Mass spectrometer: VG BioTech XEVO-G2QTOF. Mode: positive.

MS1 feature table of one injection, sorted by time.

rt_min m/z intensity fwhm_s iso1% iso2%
11.47 649.124 3.7e2 1 - -
11.47 104.104 2.9e2 1 - -
11.48 104.107 4.1e2 2 - -
11.48 229.140 5.7e2 5 - -
11.48 338.339 6.3e2 2 28 -
11.48 158.095 3.2e2 0 - -
11.49 217.106 3.6e2 1 - -
11.49 130.160 3.5e2 2 - -
11.49 423.303 4.8e2 2 - -
11.49 182.192 4.2e2 2 - -
11.50 406.331 3.2e2 1 - -
11.50 122.925 2.7e2 1 - -
11.50 139.913 3.7e2 1 - -
11.50 171.151 2.7e2 1 - -
11.50 271.187 5.9e2 1 - -
11.50 415.284 2.8e2 3 - -
11.50 233.077 2.7e2 0 - -
11.51 289.145 3.8e2 1 - -
11.51 231.102 2.8e2 0 - -
11.51 170.098 3.9e2 2 - -
11.51 217.109 3.3e2 1 - -
11.51 287.160 6.2e2 1 - -
11.52 229.144 5.3e2 2 - -
11.52 233.083 3.4e2 2 - -
11.52 233.074 2.7e2 2 - -
11.52 429.244 3.7e2 1 - -
11.52 158.096 3.7e2 1 - -
11.52 231.104 2.6e2 1 - -
11.52 249.203 2.7e2 1 - -
11.53 289.141 4.6e2 2 - -
11.53 640.285 3.2e2 2 - -
11.53 375.225 3.2e2 1 - -
11.53 648.241 2.9e2 1 - -
11.53 622.269 4.3e2 1 - -
11.53 1253.507 3.2e2 0 - -
11.53 647.274 2.8e2 1 - -
11.53 723.462 2.8e2 1 - -
11.53 639.293 4.9e2 1 - -
11.53 338.339 3.8e2 2 - -
11.53 102.128 3.4e2 3 - -
11.53 623.288 4.4e2 1 41 -
11.53 115.087 2.8e2 2 - -
11.53 1252.559 5.5e2 1 - -
11.53 652.286 4.5e2 1 - -
11.53 622.278 4.2e2 1 - -
11.53 1213.574 3.8e2 1 72 27
11.53 648.257 3.3e2 1 - -
11.53 655.272 5.4e2 2 62 -
11.53 621.270 3.1e2 1 - -
11.55 647.259 6.2e2 2 - -
11.55 174.128 5.5e2 1 - -
11.55 338.343 3.8e2 1 - -
11.55 182.190 5.5e2 3 - -
11.55 217.105 4.5e2 2 - -
11.55 639.289 2.8e2 0 - -
11.55 591.393 2.7e2 1 - -
11.55 422.309 3.8e2 1 - -
11.56 368.299 3.3e2 2 - -
11.56 104.106 3.9e2 1 - -
11.56 130.158 3.0e2 2 - -
11.56 170.096 4.5e2 3 - -
11.56 158.096 2.9e2 1 - -
11.56 354.286 3.6e2 1 - -
11.56 231.099 5.1e2 2 - -
11.57 139.914 2.8e2 3 - -
11.57 289.141 5.5e2 1 - -
11.57 171.151 5.0e2 1 - -
11.58 229.143 5.9e2 3 - -
11.58 359.241 3.2e2 1 - -
11.58 368.299 2.6e2 1 - -
11.58 422.304 4.5e2 1 - -
11.58 171.147 3.2e2 1 - -
11.58 182.188 2.7e2 1 - -
11.58 217.107 4.0e2 2 - -
11.58 285.295 3.1e2 2 - -
11.59 182.194 4.8e2 1 - -
11.59 371.257 2.7e2 2 - -
11.59 280.096 2.6e2 1 - -
11.59 289.144 4.8e2 1 - -
11.59 158.095 3.0e2 2 - -
11.60 249.205 3.1e2 1 - -
11.60 645.254 3.5e2 1 - -
11.60 310.308 2.9e2 1 - -
11.60 422.300 2.9e2 2 - -
11.60 215.128 4.4e2 1 - -
11.60 433.223 2.8e2 2 - -
11.61 187.125 2.9e2 1 - -
11.61 449.199 3.2e2 1 - -
11.61 130.158 3.1e2 2 - -
11.61 442.285 2.9e2 1 - -
11.61 354.285 3.2e2 2 - -
11.62 338.340 3.0e2 1 - -
11.62 233.081 5.2e2 3 - -
11.62 231.097 3.4e2 1 - -
11.63 249.204 4.2e2 1 - -
11.63 229.140 3.8e2 1 - -
11.63 102.128 3.4e2 2 - -
11.63 171.150 5.3e2 1 - -
11.63 338.343 2.9e2 2 - -
11.64 231.098 4.1e2 1 - -
